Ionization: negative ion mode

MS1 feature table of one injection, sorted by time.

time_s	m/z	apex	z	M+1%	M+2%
412	321.750	7.7e0	-	-	-
413	250.945	1.9e1	-	-	-
414	187.887	1.1e1	-	-	-
414	192.898	9.5e0	-	-	-
414	218.823	5.1e0	-	-	-
414	244.832	5.1e0	-	-	-
415	307.791	1.3e1	-	-	-
416	115.921	2.1e1	-	-	-
416	256.830	9.1e0	-	-	-
417	566.727	6.8e0	-	-	-
417	136.903	3.0e0	-	-	-
419	408.732	1.0e1	-	-	-
419	112.987	1.0e1	-	-	-
419	117.930	8.1e0	-	-	-
419	190.929	7.1e0	-	-	-
420	220.831	1.1e1	-	-	-
420	240.878	9.8e0	-	-	-
420	129.936	6.1e0	-	-	-
420	310.797	6.1e0	-	-	-
421	188.884	1.4e1	-	-	-
421	270.867	1.1e1	-	-	-
421	103.923	7.1e0	-	-	-
422	345.866	9.1e0	-	-	-
422	806.488	4.3e0	-	-	-
423	250.949	2.2e1	-	-	-
423	190.890	1.8e1	-	-	-
424	248.942	2.3e1	-	-	-
424	491.109	1.3e1	-	-	-
425	246.941	1.7e1	-	-	-
425	258.827	6.1e0	-	-	-
425	433.252	5.1e0	-	-	-
426	174.871	8.1e0	-	-	-
426	707.344	7.1e0	-	-	-
426	150.915	4.1e0	-	-	-
427	140.900	2.3e1	-	-	-
429	457.797	9.1e0	-	-	-
430	137.010	1.6e1	-	-	-
430	187.887	1.0e1	-	-	-
430	154.945	4.1e0	-	-	-
432	316.866	9.6e0	-	-	-
433	184.890	1.6e1	-	-	-
433	429.798	1.1e1	-	-	-
434	137.008	1.8e1	-	-	-
434	174.865	1.3e1	-	-	-
434	300.780	1.0e1	-	-	-
434	102.933	6.5e0	-	-	-
434	173.894	3.0e0	-	-	-
435	416.778	5.1e0	-	-	-
435	699.404	4.1e0	-	-	-
435	485.679	4.1e0	-	-	-
436	148.902	2.4e1	-	-	-
437	240.869	9.1e0	-	-	-
438	302.789	1.7e1	-	-	-
438	401.807	1.1e1	-	-	-
438	259.824	9.5e0	-	-	-
438	101.931	5.1e0	-	-	-
438	129.936	5.1e0	-	-	-
439	143.899	2.5e1	-	-	-
439	102.947	1.4e1	-	-	-
439	310.787	8.1e0	-	-	-
439	256.828	8.1e0	-	-	-
439	237.866	7.6e0	-	-	-
439	614.392	5.1e0	-	-	-
439	112.988	5.1e0	-	-	-
440	407.734	5.1e0	-	-	-
440	177.863	4.1e0	-	-	-
443	220.829	1.0e1	-	-	-
443	340.865	1.0e1	-	-	-
444	174.860	1.2e1	-	-	-
444	261.821	9.1e0	-	-	-
444	103.919	5.4e0	-	-	-
445	142.897	2.0e1	-	-	-
445	322.745	7.1e0	-	-	-
447	699.398	2.1e1	-	-	-
447	270.873	7.1e0	-	-	-
448	100.931	1.7e1	-	-	-
448	308.788	1.6e1	-	-	-
448	302.785	1.5e1	-	-	-
448	542.748	1.0e1	-	-	-
449	303.784	1.5e1	-	-	-
449	184.890	1.4e1	-	-	-
449	299.786	7.1e0	-	-	-
449	234.871	5.5e0	-	-	-
449	172.958	5.1e0	-	-	-
451	247.940	1.2e1	-	-	-
451	189.887	8.1e0	-	-	-
454	112.982	8.1e0	-	-	-
454	240.870	8.1e0	-	-	-
454	219.834	8.1e0	-	-	-
455	114.934	6.1e0	-	-	-
455	703.558	4.1e0	-	-	-
456	103.917	6.1e0	-	-	-
456	158.940	4.1e0	-	-	-
458	142.900	1.7e1	-	-	-
458	174.866	1.0e1	-	-	-
458	305.778	1.0e1	-	-	-
458	457.775	9.1e0	-	-	-
458	234.878	8.1e0	-	-	-
458	259.817	7.1e0	-	-	-
458	190.930	6.1e0	-	-	-
